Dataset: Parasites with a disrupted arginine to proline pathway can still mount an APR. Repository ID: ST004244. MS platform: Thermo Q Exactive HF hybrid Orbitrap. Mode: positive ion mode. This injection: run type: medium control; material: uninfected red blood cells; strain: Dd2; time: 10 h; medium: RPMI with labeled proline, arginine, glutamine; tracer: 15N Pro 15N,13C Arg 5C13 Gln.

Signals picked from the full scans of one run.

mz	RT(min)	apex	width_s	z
118.065	10.79	5.6e5	6	-
84.960	10.80	6.8e5	19	-
100.076	10.81	2.8e6	4	-
118.086	10.81	1.5e6	2	-
125.986	10.82	1.7e6	4	-
124.087	10.82	6.0e5	4	-
141.959	10.82	7.7e5	6	-
130.159	10.82	7.3e5	3	-
74.096	10.83	2.1e6	3	-
118.086	10.84	1.4e6	2	-
167.013	10.84	7.5e5	4	-
118.065	10.84	5.1e5	1	-
146.165	10.85	4.9e5	5	-
158.027	10.85	1.8e6	1	-
118.065	10.86	5.3e5	2	-
187.225	10.86	1.3e6	1	-
158.027	10.86	1.6e6	3	-
118.086	10.86	1.5e6	1	-
141.000	10.86	6.1e5	5	-
100.076	10.87	2.9e6	3	-
146.165	10.88	6.4e5	2	1
172.133	10.88	9.1e5	11	-
102.128	10.88	8.0e5	1	-
124.087	10.88	6.3e5	2	-
118.086	10.89	1.5e6	3	-
231.116	10.90	7.5e5	91	-
74.096	10.90	2.0e6	4	-
182.985	10.90	6.2e5	5	-
194.115	10.90	4.6e5	3	-
102.128	10.91	8.7e5	3	-
124.087	10.91	6.0e5	3	-
100.076	10.92	2.8e6	1	-
125.986	10.92	1.9e6	5	-
130.159	10.92	7.5e5	3	-
100.076	10.93	2.9e6	2	-
118.066	10.93	4.7e5	2	-
158.027	10.93	1.7e6	3	-
187.225	10.93	1.3e6	1	-
141.000	10.93	6.5e5	1	-
199.189	10.93	5.3e5	1	-
118.086	10.94	1.5e6	3	-
182.985	10.94	5.9e5	1	-
100.076	10.95	2.9e6	3	-
74.096	10.95	2.0e6	3	-
130.159	10.95	7.4e5	2	-
118.065	10.95	5.4e5	1	-
141.000	10.95	5.8e5	1	-
74.096	10.96	1.9e6	2	-
125.986	10.96	1.7e6	3	-
146.165	10.96	8.8e5	8	-
118.066	10.96	4.7e5	2	-
141.000	10.97	5.7e5	3	-
100.076	10.97	2.7e6	1	-
130.159	10.97	7.8e5	1	-
194.115	10.97	4.3e5	3	-
158.027	10.98	1.7e6	2	-
144.982	10.98	5.9e5	3	-
199.189	10.99	4.7e5	1	-
187.225	10.99	1.4e6	3	-
172.133	10.99	8.7e5	2	-
182.985	10.99	7.5e5	3	-
100.076	11.00	2.9e6	2	-
141.959	11.00	9.2e5	6	-
144.982	11.00	6.3e5	1	-
158.027	11.00	1.6e6	2	-
141.000	11.00	5.9e5	4	-
118.086	11.01	1.4e6	2	-
141.959	11.01	8.7e5	1	-
123.594	11.02	5.8e5	4	-
194.116	11.02	4.0e5	1	-
125.986	11.03	1.8e6	2	-
118.065	11.03	5.5e5	2	-
247.184	11.03	4.8e5	5	1
100.076	11.03	2.9e6	2	-
194.115	11.03	4.6e5	6	-
167.013	11.04	7.3e5	3	-
144.982	11.04	6.9e5	2	-
182.985	11.04	8.6e5	4	-
100.076	11.05	2.8e6	1	1
146.165	11.05	8.4e5	9	1
187.225	11.05	1.3e6	1	-
196.170	11.06	3.1e6	45	1
205.155	11.06	5.9e5	3	1
125.986	11.06	1.7e6	3	-
118.086	11.06	1.4e6	3	-
102.128	11.06	8.0e5	4	-
124.087	11.06	5.7e5	6	-
100.076	11.07	2.9e6	2	1
242.642	11.07	7.2e5	1	-
74.096	11.07	1.9e6	4	-
118.086	11.07	1.5e6	5	-
130.159	11.07	7.6e5	7	-
141.000	11.08	5.6e5	3	-
158.027	11.09	1.5e6	2	-
100.076	11.10	2.8e6	2	-
205.155	11.10	6.5e5	5	-
158.027	11.11	1.7e6	3	-
74.096	11.11	2.0e6	2	-
182.985	11.11	1.0e6	2	-
118.065	11.11	5.2e5	1	-
187.225	11.11	1.3e6	1	-
124.087	11.11	5.8e5	4	-
197.173	11.11	4.1e5	5	1
172.133	11.13	9.1e5	8	-
144.982	11.13	8.0e5	5	-
118.065	11.13	5.4e5	2	-
194.115	11.13	4.5e5	9	-
125.986	11.14	1.7e6	2	-
187.225	11.14	1.4e6	1	-
130.159	11.14	7.6e5	3	-
141.000	11.14	6.0e5	1	-
216.085	11.15	1.1e6	3	-
144.982	11.15	7.8e5	1	-
84.960	11.16	6.4e5	4	-
187.225	11.16	1.5e6	2	-
484.276	11.16	5.6e5	6	1
141.959	11.17	1.5e6	1	-
144.982	11.17	9.1e5	1	-
146.980	11.17	4.1e5	2	-
118.086	11.17	1.4e6	3	-
158.027	11.18	2.0e6	1	-
141.000	11.18	7.1e5	5	-
84.960	11.18	6.3e5	1	-
144.982	11.18	8.7e5	1	-
243.143	11.19	2.6e6	2	-
146.165	11.19	7.3e5	2	-
84.960	11.19	6.2e5	2	-
125.986	11.20	1.6e6	2	-
243.143	11.21	1.9e6	3	-
130.159	11.21	8.0e5	1	-
167.013	11.21	6.3e5	2	-
124.087	11.21	5.6e5	3	-
187.225	11.22	1.3e6	1	-
84.960	11.22	6.1e5	2	-
118.086	11.23	1.5e6	1	-
146.165	11.23	7.4e5	3	-
197.173	11.23	4.1e5	2	1
118.065	11.24	5.6e5	5	-
159.969	11.24	4.0e5	9	1
182.985	11.25	2.0e6	7	-
144.982	11.25	1.1e6	4	-
141.959	11.25	2.6e6	5	-
100.076	11.25	2.8e6	1	-
158.027	11.25	1.8e6	6	-
74.096	11.25	1.8e6	1	-
146.980	11.26	5.4e5	2	-
118.086	11.26	1.4e6	3	-
187.225	11.26	1.4e6	1	-
199.189	11.26	5.1e5	1	-
102.128	11.27	7.6e5	1	-
125.986	11.28	1.7e6	2	-
130.159	11.28	7.6e5	9	-
146.165	11.28	7.2e5	2	-
84.960	11.28	6.3e5	7	-
118.065	11.28	5.3e5	2	-
129.102	11.29	1.2e6	2	-
141.959	11.30	2.3e6	3	-
146.980	11.30	5.5e5	2	-
102.128	11.30	7.3e5	2	-
129.102	11.31	1.4e6	1	-
118.065	11.31	5.4e5	3	-
129.102	11.32	1.5e6	2	1
172.133	11.32	9.4e5	8	-
102.128	11.32	7.4e5	2	-
146.165	11.32	7.2e5	2	-
167.013	11.32	7.0e5	6	-
182.985	11.32	2.1e6	6	-
74.096	11.32	1.9e6	5	-
144.982	11.32	1.4e6	6	-
159.969	11.32	5.0e5	7	-
100.076	11.33	2.8e6	2	-
129.102	11.33	1.6e6	1	1
146.165	11.33	6.2e5	2	-
124.087	11.33	5.8e5	5	-
146.980	11.33	5.7e5	2	-
118.086	11.34	1.4e6	3	-
118.066	11.34	5.1e5	2	-
158.027	11.34	1.8e6	2	-
141.000	11.34	6.7e5	4	-
146.165	11.36	7.2e5	6	-
187.225	11.36	1.5e6	1	-
102.128	11.36	7.7e5	3	-
100.076	11.37	3.0e6	2	-
84.960	11.37	6.4e5	3	-
182.985	11.37	2.1e6	7	-
125.986	11.37	1.7e6	2	-
124.087	11.37	5.7e5	3	-
146.980	11.37	5.6e5	3	-
118.065	11.37	5.4e5	3	-
159.969	11.37	5.4e5	4	-
144.982	11.39	1.3e6	4	-
100.076	11.39	2.8e6	1	-
158.027	11.40	2.1e6	4	-
141.000	11.40	6.9e5	2	-
125.986	11.41	1.7e6	3	-
187.225	11.41	1.5e6	2	-
130.159	11.41	7.8e5	11	-
167.013	11.41	6.6e5	4	-
124.087	11.41	5.7e5	1	-
146.980	11.42	5.8e5	3	-
158.027	11.43	1.7e6	3	-
141.000	11.43	6.2e5	4	-
214.647	11.43	9.8e5	6	2
141.000	11.44	6.5e5	1	-
190.163	11.44	1.0e6	6	1
146.980	11.45	4.8e5	1	-
74.096	11.46	1.8e6	3	-
144.982	11.46	1.4e6	6	-
146.980	11.46	6.5e5	3	-
158.027	11.47	1.6e6	2	-
84.960	11.47	6.4e5	5	-
100.076	11.47	2.7e6	1	-
146.980	11.47	5.6e5	1	-
125.986	11.48	1.7e6	5	-
167.013	11.48	6.8e5	4	-
146.165	11.50	6.5e5	3	-
102.128	11.50	7.4e5	4	-
146.980	11.50	6.0e5	2	-
118.065	11.50	5.5e5	2	-
141.000	11.50	5.8e5	2	-
100.076	11.51	2.9e6	1	-
100.076	11.52	2.8e6	1	-
144.982	11.52	1.3e6	2	-
141.000	11.52	6.9e5	2	-
100.076	11.53	2.9e6	1	-
118.086	11.53	1.5e6	2	-
146.980	11.53	6.0e5	2	-
125.986	11.53	1.7e6	4	-
187.225	11.53	1.5e6	1	-
172.133	11.53	9.3e5	11	-
102.128	11.53	7.3e5	1	-
146.165	11.53	6.9e5	2	-
167.013	11.53	6.3e5	2	-
118.065	11.53	5.5e5	1	-
124.087	11.53	5.1e5	2	-
194.115	11.53	4.2e5	5	-
197.173	11.53	4.1e5	17	-
74.096	11.53	1.8e6	6	-
84.960	11.53	6.5e5	2	-
74.096	11.54	1.7e6	1	-
102.128	11.54	7.2e5	1	-
199.189	11.54	5.1e5	1	1
196.170	11.55	2.8e6	3	-
179.630	11.55	1.6e6	1	-
187.225	11.55	1.4e6	3	-
118.086	11.55	1.3e6	2	-
141.000	11.55	6.5e5	1	-
167.013	11.55	6.0e5	3	-
158.027	11.56	1.9e6	3	1
141.000	11.56	7.1e5	3	-
124.087	11.57	5.2e5	2	-
144.982	11.57	1.2e6	2	-
146.165	11.57	7.2e5	6	-
100.076	11.57	2.9e6	3	-
118.086	11.58	1.3e6	2	-
252.163	11.58	6.3e5	6	-
144.982	11.61	1.5e6	2	-
180.131	11.61	9.8e5	5	-
141.000	11.61	7.0e5	3	-
118.086	11.61	1.3e6	3	-
146.980	11.61	7.1e5	6	-
144.982	11.62	1.3e6	1	-
102.128	11.62	7.1e5	1	-
358.246	11.62	4.1e5	5	-
189.160	11.63	7.4e5	7	-
124.087	11.63	5.8e5	10	-
199.189	11.63	4.6e5	2	-
118.065	11.64	5.6e5	3	-
167.013	11.64	6.8e5	2	-
74.096	11.65	1.8e6	4	-
144.982	11.65	1.6e6	2	1
84.960	11.65	6.4e5	7	-
179.125	11.65	4.0e5	4	-
196.170	11.67	3.2e6	13	-
100.076	11.67	3.0e6	6	-
243.157	11.67	4.0e5	6	2
231.116	11.67	8.5e5	33	-
118.065	11.67	5.7e5	2	-
141.000	11.67	6.9e5	3	-
216.085	11.68	1.3e6	28	-
102.128	11.68	7.4e5	2	-
146.165	11.68	6.5e5	2	-
74.096	11.69	1.7e6	1	-
187.225	11.69	1.5e6	2	-
167.013	11.69	6.1e5	2	-
144.982	11.69	1.4e6	2	-
182.985	11.70	3.0e6	14	1
130.159	11.70	8.1e5	6	-
84.960	11.70	6.4e5	3	-
159.969	11.70	6.2e5	6	1
100.076	11.70	2.8e6	2	1
74.096	11.70	1.8e6	2	-
146.980	11.70	6.5e5	3	-
194.115	11.70	4.6e5	9	-
172.133	11.71	9.7e5	13	-
100.076	11.71	2.9e6	2	1
158.027	11.71	1.8e6	3	-
102.128	11.71	7.1e5	4	-
141.000	11.71	6.9e5	4	-
118.065	11.71	5.4e5	2	-
146.980	11.73	5.1e5	4	-
125.986	11.74	1.6e6	3	-
141.959	11.74	3.6e6	6	-
184.986	11.74	4.4e5	3	-
118.086	11.75	1.6e6	7	-
74.096	11.75	1.7e6	3	-
118.086	11.77	1.6e6	1	-
231.116	11.77	7.6e5	5	-
158.027	11.77	1.8e6	3	-
102.128	11.78	7.2e5	2	-
194.115	11.78	4.9e5	8	-
125.986	11.78	1.7e6	4	-
167.013	11.78	6.8e5	4	-
118.065	11.78	5.5e5	7	-
185.128	11.78	5.2e5	1	-
197.173	11.79	3.9e5	11	-
74.096	11.80	1.7e6	4	-
118.086	11.80	1.5e6	2	-
144.982	11.80	1.2e6	3	-
172.133	11.80	9.6e5	3	-
185.129	11.80	1.6e6	1	-
159.969	11.80	4.5e5	2	1
146.165	11.81	7.2e5	10	-
102.128	11.81	7.1e5	2	-
199.189	11.81	4.3e5	1	-
158.027	11.82	1.8e6	2	-
141.000	11.82	7.1e5	4	-
185.630	11.82	5.2e5	2	2
146.980	11.82	5.1e5	4	-
179.128	11.82	2.9e6	4	-
196.170	11.82	2.8e6	2	-
118.086	11.82	1.5e6	1	-
167.013	11.82	5.8e5	2	-
100.076	11.83	2.9e6	3	-
125.986	11.83	1.6e6	2	-
144.982	11.83	1.1e6	3	-
172.133	11.83	9.3e5	2	-
124.087	11.83	5.4e5	3	-
187.225	11.84	1.2e6	1	-
216.085	11.84	1.2e6	9	-
118.086	11.85	1.4e6	2	-
167.013	11.85	5.7e5	1	-
146.980	11.85	4.6e5	1	-
118.065	11.86	5.3e5	2	-
146.980	11.87	4.7e5	2	-
370.252	11.87	9.0e5	7	1
84.960	11.88	5.9e5	4	-
144.982	11.89	1.1e6	4	-
185.630	11.89	1.9e6	5	-
146.980	11.89	5.0e5	1	-
216.085	11.90	1.4e6	8	-
118.065	11.91	5.3e5	2	-
196.170	11.91	2.9e6	9	-
102.128	11.91	7.1e5	5	-
146.165	11.91	6.7e5	3	-
167.013	11.91	6.5e5	5	-
125.986	11.92	1.6e6	1	-
130.159	11.92	8.1e5	3	-
74.096	11.92	1.7e6	4	-
125.986	11.92	1.5e6	2	-
84.960	11.94	5.7e5	2	-
158.027	11.96	1.8e6	4	-
118.065	11.96	5.3e5	3	-
141.959	11.96	2.4e6	9	-
182.985	11.96	1.7e6	3	-
144.982	11.96	1.0e6	3	-
74.096	11.96	1.6e6	2	-
172.133	11.97	9.7e5	8	-
130.159	11.97	7.3e5	2	-
146.165	11.97	6.2e5	4	-
84.960	11.97	6.2e5	3	-
118.086	11.98	1.3e6	2	-
100.076	11.98	2.9e6	5	-
172.133	11.98	9.1e5	1	-
473.119	11.98	4.3e5	6	1
158.027	11.99	2.1e6	4	-
125.986	12.00	1.6e6	2	-
141.958	12.01	2.0e6	1	-
216.085	12.01	1.5e6	2	-
141.000	12.01	8.0e5	17	1
196.170	12.01	3.0e6	2	-
179.128	12.01	1.0e6	2	2
144.982	12.01	1.0e6	2	-
172.133	12.01	1.0e6	2	-
130.159	12.01	8.0e5	4	-
167.013	12.01	6.9e5	3	-
124.087	12.01	5.2e5	1	-
197.173	12.03	4.1e5	20	1
125.986	12.03	1.5e6	2	-
118.086	12.03	1.3e6	2	-
144.982	12.03	9.9e5	2	-
172.133	12.03	9.8e5	1	-
146.165	12.03	6.8e5	4	-
84.960	12.03	5.9e5	4	-
74.096	12.04	1.6e6	3	-
172.133	12.05	9.7e5	2	-
102.128	12.05	7.0e5	3	-
146.980	12.05	4.8e5	4	-
158.027	12.05	2.0e6	1	-
124.087	12.05	5.4e5	5	-
